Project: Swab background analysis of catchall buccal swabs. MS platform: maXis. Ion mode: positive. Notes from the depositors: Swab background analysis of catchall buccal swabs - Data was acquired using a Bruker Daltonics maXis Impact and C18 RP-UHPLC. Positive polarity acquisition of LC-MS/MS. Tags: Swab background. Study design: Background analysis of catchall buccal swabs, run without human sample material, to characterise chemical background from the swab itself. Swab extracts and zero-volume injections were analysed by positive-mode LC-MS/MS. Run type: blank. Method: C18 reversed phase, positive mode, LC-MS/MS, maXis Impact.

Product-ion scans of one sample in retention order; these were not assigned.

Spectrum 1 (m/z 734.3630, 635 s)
103.0751/909 147.1004/720
151.0886/726 167.0563/613
225.0413/957 239.0927/839
246.1346/635 299.0625/919
451.2549/683 734.3524/1000

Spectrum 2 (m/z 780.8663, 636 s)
103.0753/155 151.0844/193
173.0991/217 188.0933/197
221.0834/137 225.0446/198
627.3054/151 776.3906/160
778.7134/137 780.8692/1000

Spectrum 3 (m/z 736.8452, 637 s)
89.0640/71 103.0765/138
149.0438/75 195.0550/75
195.1068/103 225.0434/117
239.0959/98 299.0627/81
735.0295/106 736.8425/1000

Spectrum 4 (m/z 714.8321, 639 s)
103.0774/149 147.1030/84
149.0462/96 151.0422/75
225.0492/144 295.1393/72
363.1948/92 698.8143/93
709.9160/71 714.8303/1000

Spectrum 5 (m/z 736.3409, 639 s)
103.0755/223 149.0472/122
173.0991/94 239.0926/108
299.0653/102 407.2157/105
495.2820/107 686.3668/106
693.4427/100 736.3398/1000

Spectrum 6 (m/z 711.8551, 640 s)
103.0754/1000 147.1042/407
149.0470/548 151.0841/444
167.0531/439 191.1248/383
207.0365/444 225.0434/371
237.0772/411 239.0951/541

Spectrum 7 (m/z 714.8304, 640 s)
103.0768/147 104.0805/62
149.0438/62 167.0573/99
169.0336/55 182.0896/52
221.0871/78 345.1897/68
495.2781/68 714.8308/1000

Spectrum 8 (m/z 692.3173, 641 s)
103.0741/140 147.0677/84
167.0585/139 221.0858/91
239.0933/138 285.0050/77
685.3621/81 689.3124/91
689.9943/137 692.3151/1000

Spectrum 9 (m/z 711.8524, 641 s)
103.0762/1000 147.1064/804
149.0487/420 221.0839/486
222.0972/345 225.0436/592
299.0651/337 407.2281/482
597.3013/447 710.3244/482

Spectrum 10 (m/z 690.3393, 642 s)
103.0748/724 117.0952/629
147.1002/800 149.0464/859
221.0840/529 222.0849/724
225.0438/1000 228.0190/488
671.2720/624 690.3344/665

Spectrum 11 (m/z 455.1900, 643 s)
85.0663/54 172.0948/35
218.0460/42 230.1343/47
305.1656/38 331.1328/36
334.2841/38 452.2545/39
453.3465/46 455.1896/1000

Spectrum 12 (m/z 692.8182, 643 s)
103.0769/131 147.0666/164
147.1040/95 149.0460/122
167.0540/109 225.0466/99
275.1432/99 311.3002/101
407.2332/97 692.8160/1000

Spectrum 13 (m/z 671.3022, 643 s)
133.0885/104 135.1145/76
149.0456/79 221.0776/82
248.1009/97 300.9914/82
487.0799/86 613.1693/121
658.2930/121 671.3015/1000

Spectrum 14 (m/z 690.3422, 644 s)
103.0763/602 147.1067/1000
149.0468/844 189.0934/641
221.0836/859 225.0409/742
239.0957/977 254.0961/508
294.1699/555 671.3257/516

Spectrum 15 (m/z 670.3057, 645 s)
153.0253/119 167.0577/109
239.0951/157 240.0936/140
246.1256/118 281.0546/151
311.2927/109 657.2752/108
667.4067/201 670.3033/1000

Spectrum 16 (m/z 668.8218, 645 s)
87.0508/469 103.0747/1000
133.0885/441 147.1017/916
164.9203/448 224.0791/434
225.0409/755 239.0981/518
299.0651/727 317.1981/482

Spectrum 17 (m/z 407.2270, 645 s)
124.0764/78 151.1251/94
172.0936/76 173.0977/76
187.1029/90 331.1761/106
345.9471/81 405.1729/351
405.2447/118 407.2269/1000
